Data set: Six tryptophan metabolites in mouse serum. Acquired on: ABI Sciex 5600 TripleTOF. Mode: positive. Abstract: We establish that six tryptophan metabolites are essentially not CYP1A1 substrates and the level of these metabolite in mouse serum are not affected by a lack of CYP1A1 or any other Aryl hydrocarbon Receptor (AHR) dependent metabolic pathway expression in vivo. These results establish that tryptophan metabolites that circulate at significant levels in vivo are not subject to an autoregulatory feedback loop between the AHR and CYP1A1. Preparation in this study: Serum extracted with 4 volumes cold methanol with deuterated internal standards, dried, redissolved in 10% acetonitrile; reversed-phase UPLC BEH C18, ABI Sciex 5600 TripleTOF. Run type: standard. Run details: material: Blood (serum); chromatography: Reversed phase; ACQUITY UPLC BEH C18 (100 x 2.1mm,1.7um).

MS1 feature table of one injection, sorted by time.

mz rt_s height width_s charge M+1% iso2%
718.5754 1036 2.4e3 21 - - -
795.5709 1036 1.9e3 48 - - -
808.0724 1036 1.6e3 12 - - -
862.4938 1036 1.5e3 59 - - -
773.5884 1038 1.2e4 166 - - -
782.0569 1038 4.5e3 19 - - -
791.5602 1038 3.5e3 12 - - -
849.5509 1038 3.3e3 17 - - -
758.6634 1038 2.6e3 14 - - -
651.4360 1038 1.6e3 31 - - -
391.2773 1041 4.0e3 31 - - -
824.5845 1041 3.7e3 29 - - -
823.5469 1041 2.7e3 12 2 74 -
776.5776 1043 3.5e3 19 - - -
770.5968 1043 3.1e3 29 - - -
816.5556 1043 2.8e3 21 - - -
822.5445 1043 2.2e3 21 - - -
794.0605 1043 1.9e3 21 - - -
899.4935 1043 1.8e3 29 - - -
184.0720 1043 1.4e3 12 - - -
802.5477 1043 1.3e3 21 - - -
794.5672 1045 4.4e3 31 - - -
771.5730 1045 3.9e3 10 - - -
828.5574 1045 2.4e3 14 - - -
803.5897 1045 2.3e3 19 - - -
406.2494 1045 2.0e3 31 - - -
862.5088 1045 1.9e3 12 - - -
403.7785 1045 1.9e3 21 - - -
817.5794 1045 1.7e3 12 - - -
820.5864 1048 1.2e4 138 - - -
822.5991 1048 5.1e3 14 1 37 -
757.1711 1048 5.0e3 26 - - -
766.5711 1048 3.8e3 43 - - -
736.5767 1048 3.1e3 95 - - -
880.4721 1048 2.4e3 17 - - -
814.5635 1050 3.1e3 24 - - -
800.5957 1050 2.6e3 26 - - -
851.5864 1050 2.3e3 57 - - -
824.5603 1050 2.2e3 19 - - -
759.6454 1050 2.1e3 12 - - -
799.6026 1050 2.1e3 26 - - -
774.5351 1050 1.8e3 10 - - -
801.5622 1050 1.4e3 14 - - -
787.5963 1053 6.8e3 38 1 30 -
774.5948 1053 4.9e3 21 1 33 -
764.6003 1053 4.0e3 21 - - -
838.5086 1053 2.7e3 14 - - -
758.1992 1053 2.0e3 52 - - -
796.6159 1053 1.5e3 14 - - -
761.5872 1055 2.5e5 181 - - -
788.5431 1055 5.2e3 33 - - -
789.5389 1055 5.0e3 24 - - -
783.0695 1055 3.3e3 45 - - -
779.0665 1055 3.1e3 21 - - -
760.5118 1055 2.0e3 29 - - -
338.1712 1055 1.9e3 29 - - -
807.0627 1055 1.9e3 50 - - -
799.5916 1055 1.9e3 12 - - -
746.5872 1055 1.8e3 14 - - -
800.5653 1057 3.3e3 19 - - -
800.0439 1057 2.5e3 26 - - -
874.5784 1057 1.9e3 17 - - -
800.5317 1057 1.8e3 14 - - -
690.4706 1057 1.7e3 29 - - -
772.5850 1060 2.3e4 219 - - -
821.5887 1060 6.0e3 114 - - -
775.5733 1060 4.0e3 21 - - -
821.5269 1060 2.4e3 19 - - -
788.5933 1060 2.0e3 14 - - -
771.6111 1060 2.0e3 10 - - -
392.7842 1060 2.0e3 14 - - -
760.2699 1060 1.7e3 10 - - -
770.5651 1062 1.1e4 40 2 63 -
769.5614 1062 8.1e3 10 - - -
756.1507 1062 7.2e3 38 - - -
789.0356 1062 4.4e3 57 - - -
783.0770 1062 4.0e3 17 - - -
766.5334 1062 3.8e3 29 - - -
791.0538 1062 3.6e3 10 - - -
786.0361 1062 3.5e3 17 - - -
770.6120 1062 2.3e3 19 - - -
759.4612 1062 2.1e3 26 - - -
126.9637 1062 1.4e3 10 - - -
769.5513 1064 4.9e3 21 - - -
797.5880 1064 4.8e3 14 - - -
795.6101 1064 4.7e3 50 - - -
779.5599 1064 3.5e3 48 - - -
339.1629 1064 3.1e3 59 - - -
759.1533 1064 2.5e3 10 - - -
818.5913 1067 1.3e4 344 1 68 -
766.5463 1067 4.0e3 24 - - -
736.5736 1067 3.4e3 12 - - -
757.6137 1067 2.9e3 21 - - -
820.5300 1067 2.2e3 10 - - -
782.1005 1067 2.1e3 19 - - -
502.3269 1067 1.5e3 12 - - -
906.5730 1067 1.3e3 21 - - -
788.5319 1069 5.4e3 36 - - -
758.1754 1069 5.1e3 17 - - -
850.5891 1069 5.0e3 14 - - -
804.5469 1069 4.8e3 14 1 78 -
757.6401 1069 4.2e3 21 - - -
759.5024 1069 2.4e3 14 - - -
407.2535 1069 1.8e3 29 - - -
758.6465 1072 6.1e3 17 - - -
777.5437 1072 6.0e3 31 - - -
812.5359 1072 3.7e3 12 - - -
840.5853 1072 2.6e3 24 - - -
828.5523 1072 1.3e3 31 - - -
763.5938 1074 1.3e4 166 1 26 -
770.5958 1074 5.7e3 17 - - -
799.5343 1074 4.2e3 33 - - -
842.5261 1074 2.5e3 10 - - -
816.5966 1074 2.3e3 14 - - -
758.5015 1074 2.3e3 24 - - -
837.6134 1074 2.2e3 19 - - -
411.7718 1074 2.1e3 26 - - -
480.3318 1074 1.9e3 19 - - -
853.6100 1074 1.3e3 19 - - -
790.5560 1076 5.2e3 17 1 78 -
881.4781 1076 3.8e3 17 - - -
776.5835 1076 3.3e3 24 - - -
855.5687 1076 2.8e3 19 - - -
420.7559 1076 1.5e3 14 - - -
391.7780 1079 4.3e3 169 - - -
831.5769 1079 1.5e3 21 - - -
848.5623 1079 1.4e3 19 - - -
406.7488 1081 3.2e3 64 2 64 -
758.4457 1081 3.2e3 26 - - -
785.5310 1081 2.7e3 38 - - -
765.5300 1081 1.8e3 17 - - -
761.0182 1081 1.4e3 17 - - -
860.5016 1083 3.5e3 29 - - -
795.5481 1083 2.2e3 12 - - -
779.5424 1083 2.2e3 17 - - -
823.5381 1083 2.1e3 12 - - -
790.5679 1086 1.0e4 40 - - -
757.1526 1086 6.3e3 21 - - -
769.5544 1086 6.1e3 14 - - -
787.0273 1086 5.2e3 24 - - -
408.2506 1086 4.6e3 88 - - -
792.5561 1086 4.6e3 21 - - -
775.5589 1086 3.6e3 38 - - -
801.0384 1086 2.5e3 14 - - -
392.2897 1086 1.8e3 21 - - -
826.5589 1086 1.8e3 12 - - -
768.5516 1086 1.4e3 21 - - -
762.5906 1088 5.8e4 192 - - -
794.5696 1088 5.1e3 14 - - -
789.5523 1088 3.6e3 38 - - -
338.1694 1088 1.8e3 19 - - -
840.5860 1088 1.8e3 14 - - -
756.5478 1091 5.3e3 10 - - -
795.6002 1091 5.1e3 12 - - -
860.4925 1091 4.1e3 12 - - -
815.5494 1091 3.1e3 21 - - -
791.5523 1091 2.9e3 40 - - -
817.5879 1091 2.1e3 26 - - -
774.5731 1093 7.0e3 17 - - -
706.4644 1093 3.6e3 26 - - -
822.6054 1093 2.6e3 19 - - -
637.3083 1093 2.6e3 7 - - -
767.5416 1093 2.5e3 33 - - -
800.5328 1093 2.1e3 19 - - -
653.4248 1093 1.7e3 31 - - -
826.5949 1093 1.7e3 26 - - -
758.1589 1095 5.8e3 26 1 57 -
408.7484 1095 4.6e3 112 - - -
793.5872 1095 3.6e3 10 - - -
796.5270 1095 3.1e3 21 - - -
760.6689 1095 2.7e3 29 - - -
850.6017 1095 2.6e3 17 - - -
795.5715 1095 2.5e3 33 - - -
850.5647 1095 2.4e3 24 - - -
124.9640 1095 1.9e3 71 - - -
786.0284 1095 1.6e3 14 - - -
759.4454 1098 6.3e3 10 - - -
805.5554 1098 4.5e3 26 - - -
757.1782 1098 3.5e3 19 - - -
783.0607 1098 2.7e3 14 - - -
801.5823 1098 2.7e3 55 - - -
184.0724 1098 2.6e3 19 - - -
821.6140 1098 1.7e3 24 - - -
124.0871 1098 1.5e3 29 - - -
780.5514 1100 9.2e4 145 1 47 -
758.1723 1100 8.1e3 17 - - -
787.5336 1100 7.2e3 112 2 59 -
766.5371 1100 4.1e3 10 - - -
799.5536 1100 2.8e3 17 - - -
782.0825 1100 2.7e3 14 - - -
759.6850 1100 1.5e3 12 - - -
771.6090 1102 3.6e3 14 - - -
400.7655 1102 2.6e3 26 - - -
780.0559 1102 2.2e3 24 - - -
809.6557 1102 2.1e3 26 - - -
816.5082 1102 2.0e3 17 - - -
848.5378 1102 1.8e3 24 - - -
782.0570 1105 5.1e3 12 - - -
856.5874 1105 3.7e3 31 - - -
820.5192 1105 2.3e3 24 - - -
